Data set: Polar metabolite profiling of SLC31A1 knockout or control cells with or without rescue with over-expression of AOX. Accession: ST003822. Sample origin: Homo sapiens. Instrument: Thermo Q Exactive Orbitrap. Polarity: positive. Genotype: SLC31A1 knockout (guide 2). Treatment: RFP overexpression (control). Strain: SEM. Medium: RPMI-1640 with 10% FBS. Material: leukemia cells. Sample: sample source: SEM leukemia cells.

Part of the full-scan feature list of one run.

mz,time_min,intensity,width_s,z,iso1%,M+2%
172.072,5.28,4.9e4,18,-,-,-
267.097,5.28,4.7e4,27,-,-,-
178.098,5.28,4.4e4,13,-,-,-
208.027,5.28,4.3e4,7,-,-,-
352.320,5.28,4.1e4,22,-,-,-
441.058,5.28,4.0e4,18,-,-,-
382.069,5.28,4.0e4,21,-,-,-
283.092,5.28,3.9e4,24,-,-,-
256.082,5.28,3.7e4,37,-,-,-
138.116,5.31,3.6e5,44,-,-,-
174.057,5.31,1.7e5,22,-,-,-
157.043,5.31,1.5e5,21,-,-,-
132.107,5.31,1.0e5,21,-,-,-
132.098,5.31,1.0e5,9,-,-,-
316.121,5.31,5.7e4,59,-,-,-
327.118,5.31,5.4e4,32,-,-,-
168.113,5.31,5.0e4,38,-,-,-
746.601,5.31,4.9e4,12,-,-,-
154.061,5.31,4.7e4,31,-,-,-
333.128,5.31,4.5e4,30,-,-,-
132.061,5.31,4.2e4,10,-,-,-
123.080,5.31,4.1e4,31,-,-,-
366.074,5.33,3.0e5,27,1,20,-
112.039,5.33,1.6e5,32,-,-,-
114.066,5.33,1.5e5,35,-,-,-
296.123,5.33,1.2e5,63,-,-,-
328.102,5.33,1.2e5,27,-,-,-
132.097,5.33,1.1e5,12,-,-,-
629.992,5.33,6.2e4,22,-,-,-
108.044,5.33,5.5e4,28,-,-,-
305.133,5.33,4.4e4,28,-,-,-
168.123,5.33,4.3e4,55,-,-,-
132.142,5.33,4.0e4,12,-,-,-
246.097,5.33,3.8e4,28,-,-,-
142.050,5.35,1.7e5,65,-,-,-
173.128,5.35,1.5e5,44,-,-,-
285.108,5.35,1.1e5,53,-,-,-
155.045,5.35,1.0e5,57,-,-,-
323.086,5.35,9.1e4,25,-,-,-
380.166,5.35,6.5e4,53,-,-,-
223.101,5.35,5.7e4,18,-,-,-
156.085,5.35,5.5e4,46,-,-,-
246.170,5.35,5.5e4,37,-,-,-
202.180,5.35,5.2e4,34,-,-,-
813.678,5.35,4.4e4,10,-,-,-
113.107,5.35,4.4e4,10,-,-,-
402.095,5.35,4.3e4,13,-,-,-
332.097,5.35,3.8e4,12,-,-,-
129.066,5.38,2.3e5,31,-,-,-
158.045,5.38,1.7e5,21,-,-,-
459.069,5.38,1.7e5,37,-,-,-
182.067,5.38,7.3e4,24,-,-,-
290.269,5.38,4.9e4,38,-,-,-
552.020,5.38,4.7e4,21,-,-,-
162.103,5.38,4.2e4,15,-,-,-
251.102,5.38,4.2e4,31,-,-,-
316.101,5.40,1.2e5,41,-,-,-
198.149,5.40,5.6e4,28,-,-,-
103.039,5.40,4.7e4,69,-,-,-
166.092,5.40,4.1e4,12,-,-,-
303.081,5.40,3.9e4,13,-,-,-
295.210,5.40,3.9e4,9,-,-,-
361.123,5.43,2.8e5,44,1,18,-
154.097,5.43,1.7e5,34,-,-,-
314.134,5.43,1.3e5,66,-,-,-
362.079,5.43,1.1e5,46,-,-,-
117.085,5.43,9.8e4,38,-,-,-
175.110,5.43,8.4e4,28,-,-,-
288.107,5.43,6.7e4,65,-,-,-
166.090,5.43,4.6e4,25,-,-,-
200.165,5.43,4.2e4,34,-,-,-
357.092,5.43,4.2e4,43,-,-,-
90.091,5.43,4.1e4,10,-,-,-
286.139,5.45,2.1e5,38,-,-,-
112.051,5.45,6.8e4,16,-,-,-
160.133,5.45,4.5e4,29,-,-,-
393.290,5.45,3.8e4,12,-,-,-
315.118,5.48,3.7e5,62,-,-,-
185.101,5.48,6.7e4,19,-,-,-
338.097,5.48,6.0e4,44,-,-,-
163.133,5.48,5.0e4,15,-,-,-
329.086,5.48,4.4e4,6,-,-,-
326.134,5.48,4.0e4,19,-,-,-
110.060,5.48,4.0e4,10,-,-,-
158.118,5.50,4.0e5,47,-,-,-
217.118,5.50,2.2e5,27,-,-,-
289.091,5.50,2.1e5,46,-,-,-
106.086,5.50,1.4e5,18,-,-,-
130.061,5.50,1.4e5,41,-,-,-
300.064,5.50,1.1e5,56,-,-,-
145.061,5.50,4.8e4,35,-,-,-
128.034,5.50,4.0e4,15,-,-,-
243.050,5.50,3.8e4,12,-,-,-
200.055,5.53,7.3e4,47,-,-,-
186.089,5.53,7.1e4,53,-,-,-
139.124,5.53,7.1e4,18,-,-,-
466.906,5.53,5.0e4,22,-,-,-
182.190,5.53,4.9e4,16,-,-,-
207.124,5.53,4.6e4,27,-,-,-
136.087,5.53,4.2e4,15,-,-,-
